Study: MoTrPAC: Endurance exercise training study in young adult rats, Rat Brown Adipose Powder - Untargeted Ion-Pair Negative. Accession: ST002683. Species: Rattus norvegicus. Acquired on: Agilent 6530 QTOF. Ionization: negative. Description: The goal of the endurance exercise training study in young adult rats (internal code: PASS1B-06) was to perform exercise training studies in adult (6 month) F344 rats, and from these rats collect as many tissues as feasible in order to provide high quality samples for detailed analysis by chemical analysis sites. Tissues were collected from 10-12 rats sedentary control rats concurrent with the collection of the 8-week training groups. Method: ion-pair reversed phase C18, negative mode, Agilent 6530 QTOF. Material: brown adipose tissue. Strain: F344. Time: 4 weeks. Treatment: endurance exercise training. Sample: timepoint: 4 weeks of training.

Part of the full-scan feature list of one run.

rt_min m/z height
7.42 387.027 6.3e3
7.42 480.986 6.1e3
7.42 358.948 5.3e3
7.42 440.964 4.5e3
7.42 426.028 4.0e3
7.42 425.973 3.0e3
7.42 223.021 2.9e3
7.42 508.030 2.7e3
7.42 318.978 2.7e3
7.42 556.972 2.6e3
7.42 434.952 2.6e3
7.42 546.988 2.4e3
7.42 347.011 2.3e3
7.42 200.956 2.2e3
7.42 600.955 2.2e3
7.43 340.996 8.1e3
7.43 341.023 4.2e3
7.43 416.982 4.2e3
7.43 587.002 3.7e3
7.43 282.959 3.6e3
7.43 456.997 3.4e3
7.43 598.960 3.1e3
7.43 482.983 2.9e3
7.43 400.981 2.9e3
7.43 350.979 2.2e3
7.45 398.983 7.1e3
7.45 463.013 6.9e3
7.45 498.985 6.2e3
7.45 305.024 5.8e3
7.45 316.980 5.7e3
7.45 580.987 4.2e3
7.45 99.927 4.1e3
7.45 100.935 4.0e3
7.45 700.119 3.5e3
7.45 334.979 2.5e3
7.47 236.972 6.1e3
7.47 384.988 2.4e3
7.47 119.948 2.2e3
7.47 540.975 2.2e3
7.48 187.982 6.0e3
7.48 425.000 4.1e3
7.48 466.989 3.0e3
7.48 507.000 2.3e3
7.50 113.023 4.5e3
7.50 342.997 4.0e3
7.50 75.009 3.3e3
7.50 349.012 2.9e3
7.50 914.103 2.5e3
7.50 271.012 2.3e3
7.50 115.997 2.2e3
7.50 360.973 2.2e3
7.52 189.009 5.2e3
7.52 600.973 4.4e3
7.52 1024.007 3.8e3
7.52 85.027 3.5e3
7.52 157.012 3.4e3
7.52 206.981 3.0e3
7.52 283.006 2.5e3
7.52 288.984 2.2e3
7.53 606.999 4.8e3
7.53 625.160 4.2e3
7.53 160.962 3.8e3
7.53 171.007 3.3e3
7.53 892.121 2.9e3
7.53 414.021 2.7e3
7.53 502.989 2.5e3
7.53 465.001 2.2e3
7.55 459.031 1.1e4
7.55 78.960 5.8e3
7.55 437.007 4.1e3
7.55 580.130 3.9e3
7.55 328.937 3.4e3
7.55 185.007 3.0e3
7.55 87.009 2.9e3
7.55 550.112 2.9e3
7.55 476.105 2.6e3
7.55 733.005 2.5e3
7.55 578.988 2.4e3
7.55 339.008 2.4e3
7.55 442.974 2.3e3
7.57 320.093 8.0e3
7.57 313.990 7.9e3
7.57 236.948 3.6e3
7.57 439.981 3.5e3
7.57 432.113 3.1e3
7.57 376.990 2.5e3
7.58 311.015 1.2e4
7.58 408.986 4.8e3
7.58 415.002 4.7e3
7.58 393.018 4.5e3
7.58 497.002 4.3e3
7.58 572.990 3.7e3
7.58 332.997 3.0e3
7.58 401.024 2.2e3
7.60 59.015 1.0e4
7.60 490.990 4.2e3
7.62 292.991 3.2e3
7.62 473.031 2.8e3
7.63 374.993 6.9e3
7.63 132.924 6.7e3
7.63 677.102 3.6e3
7.63 516.955 3.6e3
7.63 438.993 3.3e3
7.63 482.986 2.7e3
7.63 476.961 2.2e3
7.63 472.146 2.2e3
7.65 463.013 7.6e3
7.65 434.951 3.0e3
7.65 598.959 2.5e3
7.65 201.998 2.2e3
7.67 498.985 5.6e3
7.67 372.171 4.5e3
7.67 456.995 3.8e3
7.67 556.969 2.6e3
7.67 467.029 2.2e3
7.68 505.001 8.3e3
7.68 387.026 7.8e3
7.68 306.050 5.8e3
7.68 296.185 4.9e3
7.68 587.005 4.5e3
7.68 115.921 4.0e3
7.68 454.175 3.8e3
7.68 474.969 3.4e3
7.68 223.020 3.2e3
7.68 580.987 3.2e3
7.68 117.930 3.2e3
7.68 176.989 3.1e3
7.68 346.297 2.9e3
7.68 378.188 2.8e3
7.68 426.022 2.3e3
7.70 480.987 6.6e3
7.70 390.144 3.6e3
7.70 524.985 3.4e3
7.70 99.927 3.1e3
7.70 382.984 2.9e3
7.70 562.984 2.5e3
7.70 318.975 2.4e3
7.70 545.014 2.4e3
7.70 536.177 2.3e3
7.72 398.982 7.8e3
7.72 143.992 6.6e3
7.72 511.227 4.8e3
7.72 522.967 4.1e3
7.72 440.961 4.1e3
7.72 416.982 3.9e3
7.72 565.001 3.6e3
7.72 392.966 2.9e3
7.72 522.231 2.7e3
7.72 103.041 2.7e3
7.72 511.013 2.6e3
7.72 653.033 2.4e3
7.72 464.987 2.3e3
7.72 299.159 2.2e3
7.72 478.948 2.2e3
7.73 407.019 1.1e4
7.73 340.995 1.0e4
7.73 489.023 7.0e3
7.73 651.036 6.6e3
7.73 629.054 6.1e3
7.73 316.980 5.5e3
7.73 673.018 3.9e3
7.73 469.030 3.7e3
7.73 494.201 3.6e3
7.73 444.973 3.4e3
7.73 425.974 3.4e3
7.73 119.948 3.3e3
7.73 347.012 3.2e3
7.73 571.023 3.2e3
7.73 491.996 2.9e3
7.73 507.976 2.8e3
7.73 185.044 2.5e3
7.73 688.996 2.4e3
7.73 301.981 2.4e3
7.73 555.033 2.3e3
7.73 343.969 2.2e3
7.75 409.993 6.0e3
7.75 236.972 5.7e3
7.75 445.009 3.5e3
7.75 585.044 3.3e3
7.75 383.985 2.3e3
7.77 341.023 7.6e3
7.77 219.978 4.9e3
7.77 363.008 4.2e3
7.77 516.992 4.0e3
7.77 356.994 3.1e3
7.77 210.008 2.7e3
7.77 520.996 2.7e3
7.77 261.029 2.2e3
7.78 276.941 6.9e3
7.78 344.001 6.2e3
7.78 358.949 5.9e3
7.78 438.990 3.3e3
7.80 429.019 6.0e3
7.80 282.959 4.2e3
7.80 451.002 4.0e3
7.80 326.982 3.6e3
7.80 512.969 3.0e3
7.80 480.927 2.5e3
7.80 285.933 2.4e3
7.80 181.948 2.2e3
